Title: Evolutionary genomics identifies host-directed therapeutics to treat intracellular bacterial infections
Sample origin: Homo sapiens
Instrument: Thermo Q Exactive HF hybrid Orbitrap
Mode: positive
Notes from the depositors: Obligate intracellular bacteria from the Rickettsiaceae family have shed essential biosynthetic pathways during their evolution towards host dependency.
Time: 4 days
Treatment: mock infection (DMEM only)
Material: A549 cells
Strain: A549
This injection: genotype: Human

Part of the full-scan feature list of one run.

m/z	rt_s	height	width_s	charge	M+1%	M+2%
484.7433	566	4.4e5	3	2	46	-
302.0633	566	4.1e5	11	-	-	-
146.9802	566	3.6e5	20	-	-	-
725.3642	566	3.5e5	3	-	-	-
322.7100	566	3.2e5	3	2	46	-
95.0604	566	3.1e5	3	-	-	-
561.7772	566	3.0e5	2	2	74	-
128.0706	566	2.5e5	5	-	-	-
725.1149	566	2.4e5	5	2	78	-
380.2390	566	2.4e5	3	-	-	-
114.0662	566	1.8e6	5	-	-	-
602.8250	566	1.5e6	3	2	60	-
157.0743	566	6.2e5	3	-	-	-
491.7641	566	2.6e5	3	2	58	-
752.0185	567	2.5e6	3	3	111	-
170.0923	567	2.1e6	3	1	8	-
757.6940	567	1.7e6	3	3	128	-
619.5481	567	6.1e5	3	-	-	-
178.0586	567	5.8e5	4	-	-	-
774.1827	567	5.4e5	3	-	-	-
190.0821	567	5.0e5	3	-	-	-
349.7008	567	4.0e5	3	2	42	-
759.3443	567	3.5e5	2	3	111	-
473.2005	567	3.3e5	3	-	-	-
134.0447	567	2.9e5	8	-	-	-
718.5931	567	2.9e5	3	-	-	-
405.2268	567	2.7e5	3	3	100	-
619.3474	567	9.6e5	2	-	-	-
619.7486	567	3.7e5	3	-	-	-
359.1558	567	2.8e5	6	-	-	-
261.1191	567	7.1e5	3	-	-	-
773.9314	567	6.5e5	3	2	53	-
619.1460	567	4.0e5	2	-	-	-
566.3533	568	1.6e6	4	2	64	-
120.0655	568	7.1e5	2	-	-	-
551.3259	568	6.8e5	3	2	83	-
773.6810	568	5.3e5	3	-	-	-
546.2028	568	5.2e5	3	-	-	-
220.0924	568	4.9e5	3	-	-	-
367.8862	568	3.0e5	3	-	-	-
304.1001	568	2.8e5	2	-	-	-
347.1560	568	2.8e5	3	-	-	-
184.0536	568	2.6e5	3	-	-	-
381.7219	568	2.6e5	2	-	-	-
343.2087	569	3.9e5	4	-	-	-
648.8302	569	9.9e5	2	2	68	-
221.1494	569	9.7e5	3	-	-	-
585.2694	569	7.0e5	3	2	59	-
304.1874	569	6.1e5	3	-	-	-
485.7532	569	3.9e5	3	2	33	-
333.2130	569	3.8e5	3	-	-	-
529.2904	569	3.2e5	3	2	68	-
462.7560	569	2.8e5	2	2	62	-
360.2244	569	2.6e5	3	-	-	-
110.0237	569	2.5e5	2	-	-	-
173.0556	569	2.5e5	4	-	-	-
118.0862	569	1.9e6	51	1	9	-
410.2326	569	1.7e6	3	2	56	-
93.0738	569	1.6e6	6	-	-	-
263.0873	569	1.2e6	3	-	-	-
365.2288	569	8.8e5	2	-	-	-
183.1600	569	8.3e5	2	-	-	-
334.1243	569	4.8e5	3	-	-	-
158.0924	569	4.3e5	3	-	-	-
180.1503	569	3.8e5	2	-	-	-
258.1100	569	3.3e5	21	-	-	-
295.0776	569	3.3e5	3	-	-	-
165.1003	569	3.1e5	3	-	-	-
648.7889	569	2.6e5	4	2	101	-
184.9855	569	2.5e5	20	-	-	-
193.6110	569	2.5e5	2	-	-	-
114.0662	570	2.5e6	3	-	-	-
358.1849	570	1.8e6	3	1	11	-
176.1159	570	1.5e6	3	-	-	-
260.1716	570	1.5e6	3	-	-	-
106.0863	570	1.2e6	48	-	-	-
265.1582	570	7.9e5	3	-	-	-
290.1820	570	4.6e5	2	-	-	-
130.0975	570	4.5e5	3	-	-	-
221.0848	570	3.2e5	13	-	-	-
197.1009	570	2.7e5	3	-	-	-
278.1282	570	2.5e5	4	-	-	-
184.0657	570	1.6e6	20	-	-	-
243.1577	570	1.5e6	3	2	37	-
77.0390	570	4.4e5	7	-	-	-
345.1406	570	2.8e5	3	-	-	-
378.1771	571	1.0e6	3	1	19	-
257.1243	571	1.0e6	3	1	14	-
612.8148	571	5.7e5	3	2	89	-
596.0767	571	3.9e5	2	-	-	-
559.3455	571	3.3e5	4	2	68	-
261.6609	571	3.1e5	5	-	-	-
63.7871	571	2.9e5	3	-	-	-
433.1929	571	2.7e5	2	-	-	-
114.0662	572	2.7e6	11	-	-	-
292.6975	572	4.8e5	2	-	-	-
220.0924	572	8.2e5	3	-	-	-
329.1930	572	7.9e5	4	-	-	-
293.0978	572	6.6e5	9	-	-	-
345.2131	572	2.5e5	7	-	-	-
